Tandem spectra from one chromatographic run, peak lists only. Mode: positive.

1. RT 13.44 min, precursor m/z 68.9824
- {69.0325, 100}
- {69.1428, 10}

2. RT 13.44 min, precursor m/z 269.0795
- {81.0724, 65}
- {83.0123, 38}
- {85.0629, 54}
- {86.9763, 20}
- {154.9726, 24}
- {187.1489, 43}
- {190.9391, 58}
- {192.9417, 56}
- {193.9131, 17}
- {204.8842, 14}
- {207.1038, 16}
- {209.1892, 24}
- {218.9385, 100}
- {225.0819, 15}
- {232.9475, 42}
- {236.9556, 22}
- {250.8978, 16}
- {269.0790, 82}

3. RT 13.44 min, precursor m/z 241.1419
- {81.0310, 54}
- {84.9612, 52}
- {107.0841, 52}
- {136.9313, 43}
- {146.9072, 38}
- {151.0303, 18}
- {164.9498, 3}
- {176.9612, 20}
- {182.9192, 10}
- {186.8788, 14}
- {190.9434, 12}
- {191.0013, 41}
- {191.7775, 2}
- {191.9366, 11}
- {194.9605, 16}
- {207.0336, 11}
- {209.0257, 41}
- {241.1422, 100}

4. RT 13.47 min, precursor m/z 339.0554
- {57.0703, 30}
- {80.9481, 30}
- {121.1033, 100}
- {152.9011, 47}
- {163.1461, 25}
- {165.0933, 55}
- {237.1444, 43}
- {242.9794, 28}
- {247.1508, 37}
- {260.9138, 30}
- {274.1125, 28}
- {275.0773, 53}
- {288.9787, 49}
- {293.0359, 100}
- {303.2077, 45}
- {307.2069, 33}
- {321.1991, 23}
- {339.0540, 69}

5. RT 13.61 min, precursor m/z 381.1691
- {71.0889, 33}
- {111.0808, 27}
- {164.9798, 24}
- {197.0485, 15}
- {217.1624, 20}
- {221.0831, 23}
- {225.0753, 15}
- {229.0815, 16}
- {257.0812, 13}
- {272.9502, 17}
- {317.1963, 33}
- {321.1554, 12}
- {333.0469, 14}
- {344.9590, 16}
- {349.1956, 26}
- {363.1111, 14}
- {363.2494, 19}
- {381.1672, 100}

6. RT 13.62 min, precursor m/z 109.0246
- {76.9290, 9}
- {79.0115, 15}
- {83.9950, 7}
- {84.9579, 8}
- {89.0172, 5}
- {92.9567, 12}
- {95.0070, 8}
- {99.9649, 10}
- {102.0073, 9}
- {107.0071, 3}
- {109.0244, 100}

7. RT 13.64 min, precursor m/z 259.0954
- {84.9597, 50}
- {123.1124, 14}
- {134.9414, 30}
- {152.9505, 22}
- {164.8702, 32}
- {164.9323, 22}
- {171.0306, 38}
- {175.0058, 25}
- {180.9580, 16}
- {181.1617, 39}
- {194.9316, 58}
- {197.0285, 100}
- {197.1084, 19}
- {208.0312, 53}
- {222.9336, 15}
- {224.0670, 54}
- {240.1059, 35}
- {259.0978, 37}

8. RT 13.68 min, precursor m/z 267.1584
- {121.1038, 3}
- {153.1236, 1}
- {173.0120, 2}
- {202.9341, 2}
- {203.0390, 6}
- {203.9932, 2}
- {234.9539, 4}
- {235.0054, 1}
- {235.0220, 3}
- {235.0685, 24}
- {235.1243, 5}
- {235.9876, 2}
- {248.0152, 1}
- {248.9655, 4}
- {249.0412, 9}
- {251.2110, 1}
- {253.0864, 2}
- {267.1603, 100}

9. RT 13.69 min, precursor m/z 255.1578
- {81.0679, 2}
- {84.9608, 5}
- {99.0418, 2}
- {181.1191, 2}
- {190.9070, 4}
- {199.0911, 2}
- {205.0487, 5}
- {222.8935, 6}
- {222.9667, 15}
- {223.0056, 2}
- {223.0257, 4}
- {223.1072, 1}
- {224.0251, 5}
- {236.9736, 3}
- {237.0856, 9}
- {237.1902, 1}
- {237.2276, 3}
- {255.1564, 100}

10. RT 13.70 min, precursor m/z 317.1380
- {57.0698, 5}
- {71.0869, 9}
- {102.0884, 5}
- {104.1031, 4}
- {106.0863, 4}
- {113.0766, 10}
- {161.0957, 4}
- {195.1027, 5}
- {231.1393, 5}
- {245.0717, 8}
- {255.9661, 4}
- {256.2661, 29}
- {269.0104, 4}
- {274.2765, 32}
- {281.2650, 100}
- {282.2632, 24}
- {299.2758, 10}
- {317.1341, 15}

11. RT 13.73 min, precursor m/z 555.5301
- {114.0695, 1}
- {256.2636, 14}
- {281.2642, 4}
- {282.2617, 100}
- {282.3230, 2}
- {282.3474, 2}
- {283.2660, 5}
- {555.5293, 74}

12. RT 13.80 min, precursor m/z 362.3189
- {57.0694, 4}
- {84.0714, 4}
- {88.0752, 7}
- {89.0401, 3}
- {114.0726, 2}
- {157.1040, 2}
- {190.1244, 3}
- {194.1393, 6}
- {212.2378, 5}
- {256.2646, 56}
- {282.2610, 15}
- {298.9408, 3}
- {300.2914, 100}
- {301.2978, 8}
- {318.3048, 4}
- {344.2968, 19}
- {344.3547, 3}

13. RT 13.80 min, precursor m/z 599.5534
- {89.0578, 2}
- {129.0714, 4}
- {158.0825, 4}
- {272.1643, 2}
- {281.2678, 2}
- {282.2623, 100}
- {283.2654, 7}
- {300.2697, 4}
- {300.2883, 3}
- {301.2936, 3}
- {318.2939, 2}
- {326.2585, 3}
- {326.2860, 45}
- {500.8576, 3}
- {581.5345, 3}
- {586.6694, 4}
- {592.6337, 5}
- {599.5535, 60}

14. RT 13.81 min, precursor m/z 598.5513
- {133.0880, 5}
- {225.1538, 6}
- {325.2867, 1}
- {430.0757, 4}
- {519.7786, 3}
- {535.0051, 2}
- {552.2568, 3}
- {566.0638, 1}
- {566.8209, 2}
- {566.9078, 1}
- {567.0764, 2}
- {567.6881, 1}
- {575.2836, 1}
- {582.3286, 3}
- {586.6589, 6}
- {588.7641, 2}
- {591.9636, 1}
- {598.5563, 100}

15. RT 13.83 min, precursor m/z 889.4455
- {616.1776, 12}
- {617.1807, 2}
- {618.6459, 1}
- {797.1915, 1}
- {821.4296, 1}
- {883.2960, 3}
- {886.5789, 1}
- {886.9878, 3}
- {887.1153, 5}
- {889.4424, 100}

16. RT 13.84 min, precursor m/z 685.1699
- {71.0492, 4}
- {84.0522, 4}
- {89.0578, 3}
- {105.0706, 3}
- {107.0501, 3}
- {129.0697, 3}
- {133.0865, 3}
- {178.1149, 4}
- {233.7825, 3}
- {247.1302, 5}
- {521.1417, 4}
- {522.1484, 14}
- {551.1858, 6}
- {594.1616, 3}
- {595.1736, 37}
- {638.1515, 6}
- {639.1628, 100}
- {640.1670, 13}

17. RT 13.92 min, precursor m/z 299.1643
- {204.0309, 3}
- {253.1967, 2}
- {263.1975, 1}
- {265.2164, 3}
- {266.8993, 7}
- {266.9660, 13}
- {266.9982, 2}
- {267.0916, 3}
- {267.1264, 3}
- {267.1605, 4}
- {267.8916, 2}
- {267.9504, 4}
- {281.0486, 1}
- {281.2103, 5}
- {282.0239, 7}
- {282.0565, 6}
- {283.1688, 3}
- {299.1646, 100}

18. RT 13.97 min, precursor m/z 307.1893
- {71.0837, 10}
- {80.0511, 4}
- {109.1001, 4}
- {123.0287, 4}
- {157.0532, 11}
- {192.9352, 4}
- {210.9375, 15}
- {212.0748, 9}
- {212.9230, 5}
- {217.0915, 15}
- {239.8867, 6}
- {242.8758, 4}
- {242.9192, 7}
- {257.0032, 5}
- {258.1319, 4}
- {275.9854, 5}
- {289.1736, 4}
- {307.1922, 100}

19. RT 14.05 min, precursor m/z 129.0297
- {52.9492, 2}
- {56.9421, 25}
- {62.9813, 6}
- {66.9602, 13}
- {70.9811, 8}
- {76.9994, 19}
- {83.0079, 7}
- {97.0044, 100}
- {97.0477, 4}
- {98.9926, 9}
- {100.9543, 4}
- {109.0261, 16}
- {129.0287, 9}

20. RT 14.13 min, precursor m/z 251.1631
- {82.9438, 15}
- {85.9597, 17}
- {98.9755, 29}
- {133.0649, 18}
- {142.9812, 26}
- {174.9169, 15}
- {175.9347, 19}
- {187.9469, 20}
- {190.9376, 20}
- {200.9636, 21}
- {204.9840, 22}
- {205.1653, 13}
- {215.9431, 43}
- {217.0889, 14}
- {218.9049, 15}
- {232.9126, 15}
- {233.9536, 13}
- {251.1602, 100}

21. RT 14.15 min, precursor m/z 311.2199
- {220.9974, 2}
- {246.9546, 1}
- {253.0424, 1}
- {267.0357, 5}
- {278.8745, 2}
- {278.9424, 6}
- {278.9779, 5}
- {279.0276, 2}
- {279.0546, 20}
- {279.1036, 1}
- {279.1562, 1}
- {286.9086, 1}
- {287.2330, 2}
- {293.2156, 3}
- {294.1704, 1}
- {295.1850, 3}
- {295.9279, 2}
- {311.2204, 100}

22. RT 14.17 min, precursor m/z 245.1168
- {84.9566, 9}
- {117.0514, 22}
- {140.9978, 41}
- {154.0961, 23}
- {162.9424, 8}
- {168.9267, 10}
- {180.8819, 19}
- {180.9565, 28}
- {181.0913, 23}
- {185.1356, 28}
- {195.0275, 9}
- {196.9545, 9}
- {197.0326, 20}
- {213.0217, 18}
- {226.9458, 14}
- {227.1499, 9}
- {228.0744, 22}
- {245.1143, 100}

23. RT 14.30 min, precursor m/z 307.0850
- {90.0659, 10}
- {104.1029, 6}
- {118.9773, 8}
- {128.9846, 15}
- {129.1030, 7}
- {131.0021, 14}
- {160.9914, 100}
- {162.0634, 5}
- {205.0173, 17}
- {215.1274, 7}
- {230.9321, 6}
- {236.9899, 7}
- {241.1320, 7}
- {243.0523, 11}
- {251.0245, 65}
- {256.9039, 6}
- {257.9032, 7}
- {299.9451, 7}

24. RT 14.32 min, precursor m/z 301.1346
- {71.0483, 14}
- {83.0586, 8}
- {84.9574, 10}
- {114.9750, 7}
- {127.0077, 100}
- {145.1048, 7}
- {200.9108, 8}
- {218.9425, 9}
- {232.9247, 10}
- {232.9480, 7}
- {240.2344, 20}
- {250.9047, 7}
- {255.1296, 17}
- {264.9879, 6}
- {265.2099, 7}
- {268.9509, 10}
- {269.1605, 6}
- {283.1416, 7}

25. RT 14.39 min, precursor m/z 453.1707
- {73.0647, 9}
- {85.1046, 10}
- {89.0593, 11}
- {113.0581, 3}
- {178.1070, 6}
- {214.1140, 4}
- {236.1280, 7}
- {289.0820, 3}
- {295.0979, 13}
- {316.9961, 3}
- {351.1640, 15}
- {375.1449, 4}
- {389.2502, 4}
- {407.2307, 6}
- {418.1260, 3}
- {418.2862, 4}
- {427.1112, 3}
- {453.1667, 100}

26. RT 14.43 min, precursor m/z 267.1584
- {57.0324, 80}
- {103.8690, 9}
- {105.0306, 100}
- {107.0494, 96}
- {134.0511, 34}
- {179.7923, 6}
- {188.9218, 30}
- {188.9703, 52}
- {196.9709, 41}
- {212.9466, 94}
- {212.9913, 4}
- {216.9458, 32}
- {221.1812, 27}
- {249.1272, 30}
- {249.9615, 20}
- {249.9780, 4}
- {260.1901, 10}
- {267.1576, 35}

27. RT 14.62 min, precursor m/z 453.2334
- {161.0247, 4}
- {168.1084, 5}
- {177.1079, 5}
- {196.9981, 4}
- {338.8604, 4}
- {344.4176, 9}
- {352.9241, 9}
- {358.4268, 9}
- {365.2230, 6}
- {405.0675, 5}
- {420.8451, 5}
- {420.8875, 5}
- {421.2115, 6}
- {421.8986, 4}
- {429.6660, 8}
- {434.9339, 3}
- {437.7311, 7}
- {453.2332, 100}

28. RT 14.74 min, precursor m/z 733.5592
- {184.0751, 1}
- {281.1627, 3}
- {299.3008, 2}
- {339.8667, 3}
- {481.2663, 3}
- {665.1099, 4}
- {685.7881, 3}
- {688.1592, 2}
- {692.9344, 2}
- {701.3839, 2}
- {713.3156, 4}
- {715.7114, 1}
- {721.3115, 3}
- {726.5212, 5}
- {728.0433, 3}
- {729.1893, 2}
- {731.6314, 5}
- {733.5597, 100}

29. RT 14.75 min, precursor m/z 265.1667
- {80.0556, 68}
- {89.0591, 59}
- {102.0705, 89}
- {133.0873, 32}
- {155.0997, 39}
- {177.1131, 23}
- {219.0130, 17}
- {221.1371, 100}
- {232.8501, 27}
- {232.9789, 36}
- {232.9960, 21}
- {233.0306, 22}
- {233.0595, 24}
- {233.0787, 41}
- {233.9147, 14}
- {234.1544, 16}
- {239.1579, 9}
- {242.3061, 10}

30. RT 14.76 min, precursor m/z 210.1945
- {80.9479, 5}
- {133.0841, 8}
- {144.0774, 13}
- {177.1104, 6}
- {192.9648, 12}
- {210.1941, 100}

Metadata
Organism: Mus musculus
MS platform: 6545 Q-TOF LC/MS
Study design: Bronchoalveolar lavage fluid from mice with or without induced acute respiratory distress syndrome was analysed by untargeted metabolomics. ARDS mice were treated with engineered extracellular vesicles carrying IL-10 or IL-4, and compared with sham-treated and LPS-only mice and with healthy controls.
Latitude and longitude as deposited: 40.00 N, 83.02 W
Health: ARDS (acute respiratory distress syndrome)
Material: bronchoalveolar lavage fluid
Treatment: IL-4 engineered extracellular vesicles
Extract: chloroform-methanol-water (1:3:1)
Study: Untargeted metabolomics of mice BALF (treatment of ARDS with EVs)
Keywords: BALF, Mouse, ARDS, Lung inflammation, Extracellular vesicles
